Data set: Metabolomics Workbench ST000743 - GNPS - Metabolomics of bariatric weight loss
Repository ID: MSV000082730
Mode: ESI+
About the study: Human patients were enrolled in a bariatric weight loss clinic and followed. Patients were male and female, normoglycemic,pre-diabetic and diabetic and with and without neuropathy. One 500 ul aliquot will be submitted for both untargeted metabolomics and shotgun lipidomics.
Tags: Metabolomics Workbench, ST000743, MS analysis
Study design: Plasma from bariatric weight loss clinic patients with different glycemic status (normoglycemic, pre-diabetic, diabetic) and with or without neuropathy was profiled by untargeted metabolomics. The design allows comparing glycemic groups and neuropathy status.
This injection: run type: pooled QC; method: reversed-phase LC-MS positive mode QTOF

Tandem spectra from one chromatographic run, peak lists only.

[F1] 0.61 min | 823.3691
strong (>30%): 409.1602 437.1937 823.3649
medium (5-30%): 453.1662

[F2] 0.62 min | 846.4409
strong (>30%): 415.2103 432.2368
medium (5-30%): 119.0856 281.1386 846.4399
weak (<5%): 135.0802 295.1172 397.2009

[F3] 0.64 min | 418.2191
strong (>30%): 119.0855 120.0886 418.2204
medium (5-30%): 121.0927 401.2129
weak (<5%): 92.0591 105.0685 116.0627 117.0666 119.0497 122.0977 133.0647 135.0774 135.0839 136.0814 137.0864 229.1502 267.1230 281.1083 283.1391 401.1680 401.2592

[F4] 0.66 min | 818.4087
strong (>30%): 387.1819 415.2108 432.2349 818.4085
medium (5-30%): 119.0858 281.1384 404.2066
weak (<5%): 135.0803

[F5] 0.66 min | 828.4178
strong (>30%): 414.2135
medium (5-30%): 828.4164

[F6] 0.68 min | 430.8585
strong (>30%): 133.0643 297.1337 415.2096
medium (5-30%): 105.0688 119.0868 120.0909 135.0803 151.0737 279.1180 367.3065 395.2952 414.1938 414.2136
weak (<5%): 107.0853 147.0569 237.1763 368.9926 369.0217 413.2023 413.2930 414.2262 415.0367

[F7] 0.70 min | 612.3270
strong (>30%): 198.1261 552.1343 595.1606 612.3212
medium (5-30%): 198.1570 198.1730 453.1591 454.1620 539.0861 541.3785 551.1317 577.3619 595.4200
weak (<5%): 181.1023 301.1416 334.1387 415.2028 454.2115 565.1271 565.1657 577.3944 577.4075

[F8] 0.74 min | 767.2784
strong (>30%): 453.1668
medium (5-30%): 767.2816
weak (<5%): 353.0776 353.2066 437.1943

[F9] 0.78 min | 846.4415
strong (>30%): 415.2108 432.2377
medium (5-30%): 119.0860 281.1384 846.4411
weak (<5%): 135.0800

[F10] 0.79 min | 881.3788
strong (>30%): 467.1826
medium (5-30%): 453.1641 881.3856

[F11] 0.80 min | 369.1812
strong (>30%): 313.1199 369.1848
medium (5-30%): 83.0508 175.0153 257.0598
weak (<5%): 129.0702 147.1192 227.0484 352.2677

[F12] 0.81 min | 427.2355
strong (>30%): 427.2357
medium (5-30%): 59.0633 410.3179
weak (<5%): 163.1455 283.1760 293.2477 373.3020 391.3258 392.2994 409.3187 409.3461

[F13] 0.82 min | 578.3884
strong (>30%): 543.3502 578.3903
medium (5-30%): 287.1842 315.2164 457.2751 485.3121
weak (<5%): 171.1000 229.1411 257.1714 399.2355 427.2750 561.3572

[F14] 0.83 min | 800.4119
strong (>30%): 369.1827 415.2099 432.2390 800.4055
medium (5-30%): 119.0862 281.1388 313.1158 386.2082
weak (<5%): 135.0775 313.1316 449.1429

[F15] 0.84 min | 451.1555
strong (>30%): 451.1566
medium (5-30%): 331.1302 377.0901 387.1927 395.0999 434.1814
weak (<5%): 119.0849 120.0924 147.0226 165.0348 175.0166 231.0756 275.0637 313.1322 321.0237 337.1174 339.0399 391.1644 391.1797 410.1750 415.3165 433.1579

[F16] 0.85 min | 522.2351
strong (>30%): 393.0858 449.1471
medium (5-30%): 337.0243 385.1642 505.2129 522.2360
weak (<5%): 260.9916 279.1570 466.1767

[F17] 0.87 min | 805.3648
strong (>30%): 437.1910 805.3673
medium (5-30%): 391.1760

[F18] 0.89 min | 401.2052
strong (>30%): 59.0620 401.2066
medium (5-30%): 134.0635 319.1099 384.1892
weak (<5%): 88.1079 119.0879 133.0626 160.1333 187.1136 188.1211 271.0866 300.1608 341.0882 341.2172 345.1208 345.1411 356.1688 366.3018 383.3222 384.2757 384.3205

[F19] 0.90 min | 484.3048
strong (>30%): 88.1126 431.3507 449.3611 467.3685 484.3026
medium (5-30%): 389.3423 403.3560 413.3391
weak (<5%): 100.1114 175.1513 217.1823 291.2396 317.2488 331.2578 333.2524 371.3233 385.3459 395.3362 405.3340 421.3237 466.3656 482.7581

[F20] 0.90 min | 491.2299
strong (>30%): 491.2318
medium (5-30%): 59.0625 455.3574 473.3650
weak (<5%): 121.1030 191.1260 215.1796 257.2131 279.1328 281.0200 283.0988 357.2410 403.3604 413.3456 427.3572 431.2585 437.3405 449.1394 455.3357 456.2432 456.3416 474.3541

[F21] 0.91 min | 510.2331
strong (>30%): 395.1006 451.1660 475.3766 493.2123
medium (5-30%): 231.0806 331.1293 377.0888 387.1968 394.0802 433.1547 437.1454 439.3599 450.1405 457.3593 457.3782 466.3429 492.3704 493.3838
weak (<5%): 217.1510 231.2437 357.2676 474.3548

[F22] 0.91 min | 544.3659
strong (>30%): 544.3636
medium (5-30%): 88.1126
weak (<5%): 102.1308 129.0999 184.0719 185.0741 230.2530 239.1637 295.2270 313.2283 457.2871 488.1077 491.3609 509.3751 527.3866 535.8799 542.6448

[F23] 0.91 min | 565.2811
strong (>30%): 565.2795
medium (5-30%): 509.2159
weak (<5%): 59.0632 145.1212 449.1464 505.2838 505.3260 548.2651 556.9127 563.4928

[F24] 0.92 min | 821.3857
strong (>30%): 407.1821 437.1943 453.1698 821.3834
weak (<5%): 159.1355 407.1406 421.2281 423.1500 423.1736 435.1646 437.1500 479.2302 479.2551 543.1550 786.5302

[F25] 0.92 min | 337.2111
strong (>30%): 59.0627 337.2145
medium (5-30%): 279.0949
weak (<5%): 133.0636 159.1187 187.1098 201.0488 319.2758

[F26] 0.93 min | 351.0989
strong (>30%): 351.0987
weak (<5%): 112.1243 119.0841 121.0983 133.0655 193.0615 193.0939 197.1291 201.1278 277.0786 277.0947 291.2299 319.2304 333.2470 333.2753 334.1244

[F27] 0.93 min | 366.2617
strong (>30%): 88.1133 366.2657
weak (<5%): 279.0943 331.1710

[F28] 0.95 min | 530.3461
strong (>30%): 530.3473
medium (5-30%): 74.0990 88.1139 474.1481 495.4024 513.4030
weak (<5%): 132.1337 230.2568 263.1301 301.1419 317.2552 393.2898 410.1739 441.3666 466.3377 473.1433 476.3885 477.3753 477.3944 495.3526 495.4262 513.3191

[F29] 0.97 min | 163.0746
strong (>30%): 77.0402 105.0347 163.0735
weak (<5%): 51.0252 107.0799 148.0954

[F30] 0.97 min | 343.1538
strong (>30%): 163.0750
medium (5-30%): 105.0343 302.1426
weak (<5%): 77.0399 240.2324 287.0637 301.1449 308.2628
